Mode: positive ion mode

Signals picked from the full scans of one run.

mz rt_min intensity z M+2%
1022.467 14.05 3.2e1 - -
140.961 14.05 1.4e1 - -
541.201 14.06 1.1e2 - -
417.247 14.06 5.6e1 - -
521.241 14.06 2.3e1 - -
482.408 14.06 2.1e1 - -
144.980 14.06 1.2e1 - -
113.020 14.07 4.1e1 - -
989.538 14.07 2.2e1 - -
241.888 14.07 1.7e1 - -
100.011 14.09 2.2e1 - -
939.487 14.09 1.1e1 - -
712.211 14.09 1.1e1 - -
686.113 14.09 8.1e0 - -
422.389 14.09 7.1e0 - -
143.967 14.10 5.8e1 - -
484.289 14.10 4.6e1 - -
1009.526 14.10 2.3e1 - -
560.526 14.10 1.3e1 - -
443.349 14.11 3.6e1 - -
291.612 14.11 3.6e1 - -
157.003 14.11 1.5e1 - -
987.532 14.12 8.5e1 - -
337.272 14.12 7.8e1 - -
527.243 14.12 6.3e1 - -
579.200 14.12 4.9e1 - -
110.021 14.12 3.0e1 - -
454.441 14.12 2.4e1 - -
337.157 14.13 7.2e1 - -
524.510 14.13 2.7e1 - -
338.283 14.13 2.5e1 - -
927.229 14.13 9.1e0 - -
540.210 14.14 8.2e1 - -
448.257 14.15 7.9e1 - -
333.155 14.15 5.6e1 - -
492.470 14.15 1.8e1 - -
337.281 14.16 8.0e1 - -
261.228 14.16 4.3e1 - -
592.582 14.16 1.8e1 - -
448.265 14.16 9.0e1 - -
337.151 14.16 7.6e1 - -
579.207 14.16 5.7e1 - -
511.244 14.16 4.5e1 - -
582.225 14.16 2.1e1 - -
182.967 14.17 8.0e1 - -
100.508 14.17 5.5e1 - -
484.281 14.17 3.9e1 - -
313.266 14.18 5.6e1 - -
576.543 14.18 2.1e1 - -
620.596 14.19 1.8e1 - -
658.604 14.19 1.7e1 - -
537.201 14.20 6.9e1 - -
112.516 14.20 3.1e1 - -
521.243 14.20 2.7e1 - -
625.327 14.21 5.6e1 - -
507.279 14.21 4.5e1 - -
113.019 14.21 3.6e1 - -
616.594 14.21 1.5e1 - -
113.964 14.21 1.5e1 - -
139.995 14.21 9.3e1 - -
184.993 14.21 7.9e1 - -
304.983 14.21 5.0e1 - -
491.270 14.21 4.1e1 - -
627.348 14.21 3.1e1 - -
454.453 14.21 2.1e1 - -
496.460 14.21 1.6e1 - -
466.271 14.22 1.0e2 - -
575.501 14.22 1.2e1 - -
290.621 14.23 7.3e1 - -
536.192 14.23 4.5e1 - -
165.992 14.23 2.3e1 - -
139.992 14.24 8.4e1 - -
115.966 14.24 2.9e1 - -
815.400 14.24 1.3e1 - -
270.103 14.25 9.6e1 - -
141.988 14.25 4.8e1 - -
113.968 14.25 1.8e1 - -
498.304 14.25 1.8e1 - -
337.284 14.26 6.9e1 - -
140.995 14.26 4.7e1 - -
448.261 14.27 8.7e1 - -
480.462 14.27 3.4e1 - -
533.414 14.27 2.7e1 - -
374.298 14.27 2.6e1 - -
1021.490 14.27 6.2e1 - -
566.558 14.27 2.0e1 - -
223.997 14.28 6.8e1 - -
1022.474 14.28 2.7e1 - -
399.259 14.28 1.8e1 - -
686.129 14.28 1.2e1 - -
110.018 14.29 2.6e1 - -
182.969 14.30 8.6e1 - -
729.505 14.30 2.5e1 - -
578.561 14.30 2.2e1 - -
616.414 14.31 1.0e2 - -
578.204 14.31 9.4e1 - -
304.980 14.31 5.0e1 - -
466.437 14.31 3.5e1 - -
383.270 14.31 2.6e1 - -
574.399 14.32 2.1e1 - -
365.242 14.32 1.4e1 - -
111.523 14.32 5.8e1 - -
562.535 14.32 1.9e1 - -
270.602 14.32 1.7e1 - -
457.248 14.33 2.8e1 - -
540.434 14.33 1.3e1 - -
639.121 14.34 3.4e1 - -
641.119 14.34 2.1e1 - -
356.296 14.34 1.9e1 - -
527.250 14.35 6.1e1 - -
494.477 14.35 3.0e1 - -
610.629 14.35 1.5e1 - -
662.678 14.35 1.3e1 - -
140.957 14.35 1.0e1 - -
541.202 14.36 1.1e2 - -
989.552 14.36 1.3e1 - -
337.284 14.37 3.6e1 - -
520.506 14.37 2.1e1 - -
466.279 14.38 7.5e1 - -
537.199 14.38 5.2e1 - -
113.017 14.38 4.0e1 - -
417.252 14.38 3.1e1 - -
100.011 14.38 2.0e1 - -
593.612 14.38 1.3e1 - -
640.162 14.38 1.2e1 - -
601.530 14.38 1.0e1 - -
552.550 14.38 3.9e1 - -
490.466 14.38 2.1e1 - -
113.964 14.38 1.8e1 - -
182.972 14.39 9.3e1 - -
562.521 14.39 2.4e1 - -
580.202 14.39 2.2e1 - -
223.994 14.41 7.4e1 - -
574.527 14.42 2.4e1 - -
547.520 14.42 1.6e1 - -
481.448 14.42 1.4e1 - -
142.992 14.43 2.2e1 - -
674.657 14.43 1.7e1 - -
522.503 14.43 2.9e1 - -
569.585 14.43 7.1e0 - -
184.991 14.44 1.1e2 - -
478.438 14.44 2.6e1 - -
641.122 14.44 1.5e1 - -
143.968 14.45 7.1e1 - -
112.520 14.47 4.3e1 - -
488.425 14.47 1.1e1 - -
966.541 14.48 2.1e1 - -
313.908 14.49 1.9e1 - -
567.562 14.49 1.8e1 - -
165.990 14.49 2.0e1 - -
635.623 14.49 1.4e1 - -
114.080 14.49 1.4e1 - -
141.001 14.50 4.9e1 - -
582.595 14.50 2.6e1 - -
115.964 14.50 2.3e1 - -
243.891 14.51 4.0e1 - -
566.570 14.51 3.2e1 - -
580.582 14.51 3.2e1 - -
662.655 14.51 2.2e1 - -
470.500 14.51 1.7e1 - -
578.199 14.52 3.2e1 - -
572.489 14.52 1.3e1 - -
338.336 14.52 1.3e1 - -
101.074 14.53 3.5e1 - -
454.443 14.53 2.8e1 - -
558.515 14.53 2.1e1 - -
138.970 14.53 1.6e1 - -
484.275 14.53 1.5e1 - -
507.486 14.54 2.9e1 - -
465.427 14.54 1.6e1 - -
483.281 14.54 2.9e1 - -
312.269 14.55 5.6e1 - -
538.543 14.55 3.7e1 - -
550.530 14.55 3.6e1 1 -
632.626 14.55 2.4e1 - -
223.996 14.56 7.3e1 - -
494.477 14.56 5.5e1 - -
504.463 14.56 2.7e1 - -
184.993 14.57 1.1e2 - -
113.020 14.57 3.7e1 - -
125.973 14.57 1.6e1 - -
101.011 14.57 8.8e0 - -
465.275 14.58 6.5e1 - -
549.505 14.58 1.3e1 - -
156.993 14.58 9.5e0 - -
548.526 14.59 3.8e1 - -
145.960 14.59 3.1e1 - -
154.968 14.59 1.7e1 - -
243.892 14.60 5.2e1 - -
186.985 14.60 3.5e1 - -
562.543 14.60 3.9e1 - -
620.618 14.60 3.0e1 - -
113.016 14.60 2.6e1 - -
621.617 14.61 2.4e1 - -
245.900 14.61 1.5e1 - -
436.388 14.62 7.8e0 - -
138.978 14.63 2.6e1 - -
607.573 14.63 2.1e1 - -
137.970 14.65 2.2e1 - -
524.517 14.65 4.6e1 - -
113.021 14.65 3.6e1 - -
476.440 14.65 1.8e1 - -
101.511 14.65 1.4e1 - -
483.489 14.66 1.9e1 - -
674.637 14.66 1.7e1 - -
670.625 14.66 1.7e1 - -
117.963 14.66 1.0e1 - -
618.409 14.66 8.9e0 - -
518.482 14.67 4.5e1 - -
443.346 14.67 1.9e1 - -
184.996 14.68 9.1e1 - -
505.269 14.68 6.1e1 - -
367.612 14.68 2.6e1 - -
663.463 14.68 9.1e0 - -
566.579 14.69 4.8e1 - -
546.512 14.69 4.8e1 - -
533.501 14.69 2.0e1 - -
387.142 14.69 1.3e1 - -
731.454 14.70 8.3e1 - -
141.982 14.70 6.9e1 - -
726.500 14.70 3.0e1 - -
284.915 14.70 2.1e1 - -
555.572 14.70 1.8e1 - -
733.476 14.70 1.2e1 - -
508.494 14.70 5.6e1 - -
532.487 14.70 4.9e1 - -
622.622 14.70 3.4e1 - -
567.576 14.70 2.9e1 - -
115.970 14.70 2.7e1 - -
165.991 14.70 2.1e1 - -
142.997 14.70 2.0e1 - -
376.328 14.70 1.9e1 - -
141.001 14.71 5.1e1 - -
594.598 14.71 4.5e1 - -
100.012 14.71 2.3e1 - -
443.327 14.71 1.7e1 - -
182.971 14.72 1.1e2 - -
564.549 14.72 4.9e1 - -
578.565 14.72 4.5e1 - -
597.617 14.72 2.9e1 - -
490.440 14.72 2.3e1 - -
570.605 14.72 1.6e1 - -
243.890 14.73 5.9e1 - -
520.496 14.73 5.8e1 - -
536.523 14.73 5.0e1 - -
561.548 14.73 2.0e1 - -
506.474 14.74 6.5e1 - -
635.636 14.74 1.9e1 - -
522.515 14.75 6.8e1 - -
636.640 14.75 3.1e1 - -
454.449 14.75 2.9e1 - -
158.983 14.75 1.3e1 - -
111.525 14.76 7.9e1 - -
166.001 14.76 2.6e1 - -
516.465 14.76 2.3e1 - -
595.604 14.76 1.9e1 - -
138.977 14.76 1.7e1 - -
184.992 14.76 1.1e2 - -
505.468 14.76 1.6e1 - -
550.544 14.77 5.7e1 - -
494.473 14.77 5.4e1 - -
593.590 14.77 3.2e1 - -
117.967 14.77 1.3e1 - -
182.969 14.78 8.9e1 - -
505.264 14.78 4.3e1 - -
183.967 14.78 2.5e1 - -
539.179 14.78 1.2e1 - -
607.626 14.79 3.0e1 - -
538.541 14.80 6.6e1 - -
141.981 14.80 6.5e1 - -
508.502 14.80 6.3e1 - -
110.019 14.80 2.8e1 - -
674.668 14.80 2.6e1 - -
457.257 14.80 2.1e1 - -
588.554 14.81 4.0e1 - -
113.978 14.81 9.5e0 - -
522.504 14.81 7.1e1 - -
580.586 14.81 6.1e1 - -
518.482 14.81 5.2e1 - -
577.580 14.81 2.9e1 - -
101.069 14.82 3.0e1 - -
633.401 14.82 8.1e0 - -
520.497 14.83 6.7e1 - -
548.515 14.83 6.1e1 - -
142.997 14.83 3.1e1 - -
660.646 14.83 2.9e1 - -
605.590 14.83 2.4e1 - -
700.672 14.83 1.5e1 - -
606.609 14.84 5.5e1 - -
578.579 14.84 5.2e1 - -
602.581 14.84 3.6e1 - -
112.515 14.84 3.1e1 - -
501.387 14.85 4.4e1 - -
678.703 14.85 3.0e1 - -
586.532 14.85 2.6e1 - -
468.455 14.86 4.5e1 - -
478.448 14.86 3.7e1 - -
494.482 14.87 7.4e1 - -
578.561 14.87 5.7e1 - -
480.459 14.87 5.4e1 - -
581.588 14.87 2.8e1 - -
559.493 14.87 2.2e1 - -
661.653 14.87 1.6e1 - -
156.993 14.87 1.6e1 - -
101.508 14.87 1.2e1 - -
508.487 14.87 7.4e1 - -
540.547 14.87 5.5e1 - -
466.430 14.87 3.1e1 - -
637.642 14.87 2.7e1 - -
490.437 14.87 2.5e1 - -
656.609 14.87 1.8e1 - -
223.997 14.88 8.7e1 - -
522.514 14.88 7.1e1 - -
536.527 14.88 6.7e1 - -
582.596 14.88 4.9e1 - -
676.671 14.88 3.7e1 - -
521.488 14.88 2.7e1 - -
146.987 14.88 1.7e1 - -
673.611 14.88 1.6e1 - -
140.997 14.89 7.3e1 - -
243.894 14.89 6.0e1 - -
183.972 14.89 2.9e1 - -
701.670 14.89 1.3e1 - -
532.503 14.90 5.2e1 - -
245.881 14.90 3.4e1 - -
101.012 14.90 1.6e1 - -
643.630 14.90 1.4e1 - -
594.604 14.91 5.5e1 - -
144.985 14.91 4.6e1 - -
530.477 14.91 3.8e1 - -
470.481 14.91 3.4e1 - -
621.643 14.91 2.3e1 - -
651.655 14.91 2.1e1 - -
137.964 14.91 2.0e1 - -
686.477 14.91 1.0e1 - -
602.566 14.92 4.2e1 - -
468.448 14.92 4.0e1 - -
588.565 14.92 3.9e1 - -
137.974 14.92 2.2e1 - -
125.970 14.92 1.3e1 - -
141.985 14.92 8.6e1 - -
524.528 14.92 7.7e1 - -
504.467 14.92 3.6e1 - -
509.497 14.92 3.3e1 - -
548.524 14.93 7.7e1 - -
482.476 14.93 6.1e1 - -
574.539 14.93 5.1e1 - -
484.487 14.93 3.0e1 - -
583.582 14.93 1.6e1 - -
453.771 14.93 1.2e1 - -
491.463 14.93 1.1e1 - -
522.511 14.94 9.2e1 - -
576.535 14.94 5.0e1 - -
565.553 14.94 3.5e1 - -
625.644 14.94 2.5e1 - -
143.964 14.95 9.6e1 - -
579.583 14.95 4.4e1 - -
553.551 14.95 3.4e1 - -
642.440 14.96 1.5e1 - -
562.538 14.97 7.9e1 - -
508.498 14.97 7.6e1 - -
604.592 14.97 6.6e1 - -
482.467 14.97 5.5e1 - -
377.330 14.97 4.7e1 - -
632.616 14.97 4.6e1 - -
607.597 14.97 3.3e1 - -
392.308 14.97 1.2e1 - -
546.508 14.98 7.2e1 - -
590.571 14.98 5.7e1 - -
539.559 14.98 3.5e1 - -
334.172 14.98 1.7e1 - -
550.541 14.98 9.1e1 - -
377.324 14.98 5.8e1 - -
497.513 14.98 2.6e1 - -
154.983 14.98 2.5e1 - -
665.669 14.98 2.4e1 - -
143.967 14.99 1.1e2 - -
536.527 14.99 9.8e1 1 -
186.987 14.99 6.3e1 - -
115.972 14.99 4.3e1 - -
660.638 14.99 4.2e1 - -
555.571 14.99 2.6e1 - -
452.426 14.99 2.5e1 - -
339.170 15.00 1.1e2 - -
243.892 15.00 7.2e1 - -
284.922 15.00 4.4e1 - -
478.454 15.00 2.3e1 - -
100.959 15.00 2.3e1 - -
136.030 15.00 1.1e1 - -
551.544 15.01 5.6e1 - -
652.652 15.01 3.2e1 - -
223.993 15.02 1.0e2 - -
336.327 15.02 4.5e1 - -
690.682 15.02 3.6e1 - -
284.930 15.02 2.9e1 - -
256.913 15.02 2.5e1 - -
313.914 15.02 2.3e1 - -
141.001 15.03 9.3e1 - -
566.576 15.03 7.5e1 - -
144.988 15.03 5.2e1 - -
